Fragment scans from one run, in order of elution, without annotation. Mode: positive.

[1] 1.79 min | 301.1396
[241.1436,100]
[299.2241,95]
[269.1302,71]
[173.9817,39]

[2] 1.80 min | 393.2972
[193.5161,100]

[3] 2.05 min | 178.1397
[121.0730,100]
[135.0927,56]
[123.0898,54]
[109.0713,49]
[122.0744,46]
[108.0783,44]
[106.0751,40]
[97.0782,36]
[104.0483,33]
[159.0849,27]
[131.0525,25]
[105.0430,23]
[110.0805,22]
[118.0630,22]
[93.0586,21]
[137.1280,20]
[134.0552,19]
[95.0583,13]
[91.0487,13]
[132.1512,10]
[132.8925,9]
[93.9980,7]
[108.0075,7]

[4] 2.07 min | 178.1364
[178.1327,100]
[108.0785,92]
[107.0602,79]
[93.0550,75]
[135.0823,69]
[109.0739,63]
[97.0765,60]
[121.0779,60]
[105.0491,41]
[106.0598,40]
[104.0458,36]
[96.0651,28]
[133.0705,28]
[119.0557,27]
[117.0519,27]
[176.0746,25]
[120.0688,23]
[160.0699,23]
[122.0915,22]
[161.1044,21]
[123.1277,20]
[64.9646,19]
[92.0429,19]
[94.0705,19]
[95.0698,19]
[110.0705,18]
[124.0408,18]
[137.1011,18]

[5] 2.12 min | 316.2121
[316.2083,100]
[97.0285,14]
[102.0888,9]
[160.0691,9]
[115.0372,8]
[284.1246,7]
[296.0734,6]
[136.0587,6]
[123.0211,5]
[132.0918,5]
[257.0893,5]
[268.0800,3]
[289.1489,3]
[137.0410,2]
[100.1399,2]
[295.7795,2]
[304.2315,2]
[304.9292,2]
[110.0904,2]
[115.1558,2]
[314.6751,1]

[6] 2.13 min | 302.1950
[302.1965,100]
[102.0901,72]
[139.0945,16]
[84.0800,16]
[122.0584,15]
[152.0193,15]
[300.0984,14]
[138.0103,14]
[123.0832,13]
[285.1851,12]
[141.0615,12]
[159.0599,11]
[164.1041,10]
[110.0697,7]
[298.9214,6]
[132.0745,5]
[274.2488,4]
[105.0851,4]
[101.9884,3]

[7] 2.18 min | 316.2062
[316.2097,100]
[97.0338,42]
[110.0554,32]
[271.1121,24]
[123.0894,21]
[96.0478,19]
[99.0459,18]
[283.1786,18]
[100.0815,16]
[108.0312,15]
[254.0977,14]
[159.0718,14]
[108.0775,12]
[260.1783,12]
[98.0221,12]
[251.1202,10]
[267.1774,8]
[214.0473,7]
[76.8969,6]
[159.9815,6]
[153.0332,4]
[141.9668,3]
[229.0311,3]
[314.3098,3]

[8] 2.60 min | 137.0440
[110.0350,100]
[137.0474,50]
[132.3829,25]
[106.0727,17]

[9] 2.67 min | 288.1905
[288.1911,100]
[270.1799,23]
[154.1039,20]
[108.0489,18]
[124.1004,17]
[286.2875,15]
[92.0444,12]
[269.1041,12]
[113.0678,11]
[271.1740,11]
[123.0515,11]
[137.0400,11]
[174.2078,7]
[120.8457,4]

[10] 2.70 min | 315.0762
[97.0251,100]
[137.0437,33]
[98.0248,13]
[296.0706,12]
[136.0567,11]
[282.0562,6]
[123.0725,5]
[313.1861,5]
[109.0645,5]
[99.0330,5]
[99.0796,5]
[313.0152,4]
[297.1472,4]
[313.1222,4]
[137.1219,4]
[281.0773,4]
[110.0614,2]

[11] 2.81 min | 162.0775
[116.0539,100]
[108.0672,70]
[115.0517,52]
[130.0607,52]
[103.0547,50]
[118.0546,35]
[106.0580,28]
[94.0375,23]
[121.0397,20]
[117.0616,17]
[143.0687,17]
[105.0758,17]
[157.8264,6]
[105.0125,5]

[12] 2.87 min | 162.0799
[130.0605,100]
[108.0493,68]
[115.0542,47]
[135.0657,45]
[94.0404,36]
[121.0508,27]
[103.0553,23]
[117.0602,23]
[105.0734,19]
[146.0815,18]
[129.0339,16]
[104.0739,16]
[118.0519,15]
[106.0602,14]
[92.0424,13]
[122.0538,12]
[119.0621,12]
[116.0531,11]
[89.0394,9]
[131.1017,8]

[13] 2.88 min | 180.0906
[110.0348,100]
[106.0631,91]
[135.0373,81]
[128.0379,64]
[94.0213,63]
[137.0691,52]
[107.0345,48]
[119.0216,47]
[122.0661,44]
[96.0448,41]
[144.0763,40]
[146.0825,36]
[92.0549,33]
[94.0695,32]
[111.0786,28]
[162.0653,25]
[110.9900,20]
[97.9542,18]
[93.8961,17]
[168.0428,17]
[123.9552,16]
[121.8713,11]
[123.1022,7]

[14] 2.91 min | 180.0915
[110.0349,100]
[122.0595,29]
[108.0405,21]
[153.0386,17]
[102.0288,16]
[121.0676,16]
[105.0464,15]
[118.0557,15]
[130.0348,13]
[97.0299,9]
[151.0183,7]
[110.1260,6]
[95.0595,2]

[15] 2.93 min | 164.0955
[121.0496,100]
[164.0959,70]
[120.0468,43]
[123.0614,28]
[122.0548,23]
[149.0616,22]
[109.0490,22]
[108.0382,18]
[94.0406,16]
[93.0197,16]
[119.0422,15]
[124.0595,15]
[107.0461,12]
[162.0701,11]
[95.0478,11]
[91.0315,11]
[118.0360,9]
[131.0608,8]
[105.0583,7]
[110.0714,7]
[152.0331,6]
[92.8852,3]
[103.0806,3]
[108.1424,3]

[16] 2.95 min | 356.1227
[264.0634,100]
[338.1049,87]
[320.0926,59]
[339.1046,45]
[106.0515,40]
[301.1109,40]
[176.0803,33]
[135.0297,32]
[191.0643,30]
[180.0830,27]
[282.0934,27]
[353.0937,25]
[294.1061,25]
[123.0665,21]
[114.1007,18]
[341.1927,16]
[338.6784,14]
[298.8744,10]
[347.0306,10]
[354.0209,9]
[339.8890,8]
[344.2386,8]
[286.0234,7]
[337.9598,7]
[282.9406,4]

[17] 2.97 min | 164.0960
[164.0923,100]
[121.0495,61]
[120.0430,36]
[108.0500,32]
[94.0374,23]
[93.0299,22]
[109.0493,13]
[122.0546,13]
[119.0338,13]
[149.0664,11]
[162.0711,10]
[107.0315,10]
[95.0475,9]
[105.0375,9]
[96.0487,7]
[123.0689,7]
[148.0585,5]
[106.0593,5]
[92.0337,4]
[152.0271,4]
[131.0655,4]
[145.0722,3]
[135.0657,3]
[132.0361,3]
[134.0503,3]
[110.0682,3]
[118.0299,3]
[147.0827,2]

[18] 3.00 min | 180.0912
[110.0391,100]
[107.0564,46]
[94.0525,45]
[134.0652,38]
[108.0695,37]
[103.0558,36]
[105.0106,36]
[120.0449,36]
[133.0380,34]
[109.0802,32]
[122.0572,32]
[118.0484,30]
[162.0899,27]
[109.9433,16]

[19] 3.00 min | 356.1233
[338.1071,100]
[356.1183,79]
[264.0662,52]
[339.1128,45]
[153.0435,16]
[292.1115,14]
[271.0822,13]
[337.9857,11]
[283.0810,11]
[109.0860,10]
[225.7748,10]
[313.0616,10]
[334.0104,10]
[246.0718,9]
[320.0866,7]
[338.4075,7]
[110.0286,5]
[337.7395,4]
[338.9579,4]
[263.1514,3]
[140.9163,3]
[339.3387,3]
[338.7801,3]
[276.8322,2]
[282.0257,2]

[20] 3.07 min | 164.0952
[121.0481,100]
[120.0406,75]
[164.0950,71]
[94.0346,40]
[108.0423,35]
[122.0538,30]
[119.0342,30]
[107.0328,22]
[123.0639,22]
[93.0288,18]
[149.0659,10]
[95.0472,10]
[96.0486,9]
[109.0423,8]
[152.0303,7]
[148.0608,6]
[92.0184,6]
[106.0453,4]
[105.0329,4]
[162.0773,4]
[138.0832,3]
[137.0814,3]
[110.0770,2]

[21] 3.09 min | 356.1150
[356.1120,100]
[338.1156,71]
[124.0461,22]
[256.1060,14]
[264.0683,13]
[319.0096,12]
[148.0500,11]
[138.0533,10]
[354.1389,10]
[311.1949,10]
[344.2445,10]
[339.1780,10]
[144.0459,9]
[338.2501,9]
[118.0631,9]
[164.0992,9]
[122.0493,9]
[180.0986,9]
[180.9222,8]
[283.2513,8]
[340.1558,8]
[93.0374,8]
[320.1197,7]
[338.8869,6]
[336.3843,5]
[337.7749,5]
[138.1384,4]
[265.0587,4]

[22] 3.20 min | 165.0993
[121.0487,100]
[120.0425,69]
[122.0565,35]
[108.0460,33]
[94.0375,28]
[119.0358,26]
[123.0672,22]
[93.0297,16]
[149.0724,16]
[96.0522,10]
[107.0381,8]
[152.0323,7]
[110.0679,6]
[135.0660,6]
[137.0856,5]
[162.0781,5]
[148.0619,4]
[95.0533,4]
[106.0357,3]
[150.0708,3]
[109.0579,3]
[97.0505,3]
[136.0705,2]
[118.0337,2]

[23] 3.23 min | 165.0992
[121.0489,100]
[120.0400,86]
[119.0349,37]
[122.0547,33]
[94.0347,31]
[123.0636,27]
[108.0470,25]
[149.0679,23]
[93.0281,20]
[165.0975,16]
[107.0378,16]
[106.0404,8]
[162.0765,7]
[96.0536,7]
[152.0316,5]
[109.0352,5]
[124.0626,4]
[137.0810,4]
[95.0507,4]
[146.0658,3]
[148.0736,3]
[150.0739,3]
[153.0255,2]
[135.0684,2]
[92.0226,2]
[110.0655,2]

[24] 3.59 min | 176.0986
[117.0539,100]
[176.0952,90]
[103.0540,73]
[118.0707,66]
[93.0578,56]
[130.0645,53]
[94.0481,50]
[145.0676,50]
[97.0266,50]
[122.0705,41]
[142.0469,41]
[91.0262,40]
[141.0506,40]
[108.0466,38]
[146.0964,38]
[137.0626,37]
[158.0485,36]
[119.0564,34]
[149.0923,34]
[105.0381,33]
[104.0457,32]
[115.0442,31]
[102.0552,30]
[115.0990,30]
[161.0623,29]
[145.9898,20]
[155.9157,16]
[91.9230,14]

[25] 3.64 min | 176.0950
[104.0461,100]
[91.0290,90]
[103.0577,81]
[119.0570,81]
[95.0582,48]
[145.0999,48]
[130.0629,47]
[117.0420,41]
[105.0461,40]
[109.0710,40]
[132.0435,40]
[147.0570,36]
[89.0368,34]
[116.0406,33]
[138.0502,33]
[123.0493,26]
[149.0855,24]
[146.0733,23]
[75.0064,18]
[137.0678,13]

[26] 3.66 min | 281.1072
[123.0745,100]
[122.1044,38]
[125.0392,33]
[279.1003,33]
[263.1907,32]
[150.0714,29]
[260.0663,22]
[108.0751,21]
[121.0224,20]
[264.0944,13]
[76.0153,11]
[111.1035,9]
[144.0838,6]

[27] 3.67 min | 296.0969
[278.0856,100]
[124.0689,47]
[279.0825,36]
[113.0219,29]
[246.0717,27]
[137.0442,27]
[266.1031,27]
[281.0954,25]
[120.0496,23]
[133.0478,20]
[118.9574,19]
[280.0591,17]
[277.9709,17]
[264.0648,16]
[278.9460,16]
[123.9614,15]
[292.7270,14]
[125.0914,10]
[257.8100,10]
[277.6962,7]
[276.0806,5]

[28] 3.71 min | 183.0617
[104.0472,100]
[165.0428,100]
[95.9973,95]
[93.0431,68]
[123.0127,68]
[106.0527,54]
[105.0441,51]
[110.0008,31]
[125.0996,30]
[132.0649,29]
[107.0636,28]
[167.0214,28]
[111.0194,27]
[137.0206,27]
[99.0119,26]
[113.9622,25]
[97.9647,25]
[110.0601,25]
[153.1042,25]
[138.1049,24]
[108.0728,23]
[108.9900,21]
[119.0624,21]
[144.0733,19]
[150.0227,19]
[165.9887,15]
[168.0730,14]
[96.1352,8]

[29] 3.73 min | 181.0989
[96.0008,100]
[165.0495,78]
[123.0188,72]
[122.0606,40]
[94.9911,37]
[132.0617,37]
[121.0728,33]
[125.0672,32]
[97.0104,30]
[93.0570,27]
[121.0059,26]
[112.0047,25]
[119.0516,25]
[120.0587,24]
[131.0559,23]
[124.0700,23]
[104.0406,22]
[105.0472,22]
[110.9965,20]
[134.0774,19]
[94.0614,19]
[122.0013,17]
[73.0333,16]
[106.0606,14]
[95.9258,13]
[97.0789,9]
[126.1066,9]
[115.0756,9]

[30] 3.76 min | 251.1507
[123.0775,100]
[251.1531,43]
[110.0759,35]
[113.0261,32]
[137.0458,29]
[122.0627,29]
[102.0941,26]
[124.0912,22]
[111.0716,18]
[125.0892,15]
[103.0493,14]
[95.0578,14]
[136.0712,13]
[93.0350,13]
[129.0973,12]
[164.0666,11]
[100.0726,11]
[130.0633,10]
[192.1229,10]
[119.0316,10]
[97.8958,9]
[109.9383,8]
[92.0325,8]
[175.0625,8]
[115.9502,4]
[122.9598,4]
[125.1632,3]
[156.8903,3]

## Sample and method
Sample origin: Bacteria (unidentified marine isolate)
Instrument: micrOTOF-Q II
Material: bacterial culture extract
Extract: ethyl acetate
Insecticidal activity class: C
Method: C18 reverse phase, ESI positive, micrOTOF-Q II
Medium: A1 liquid medium
Project: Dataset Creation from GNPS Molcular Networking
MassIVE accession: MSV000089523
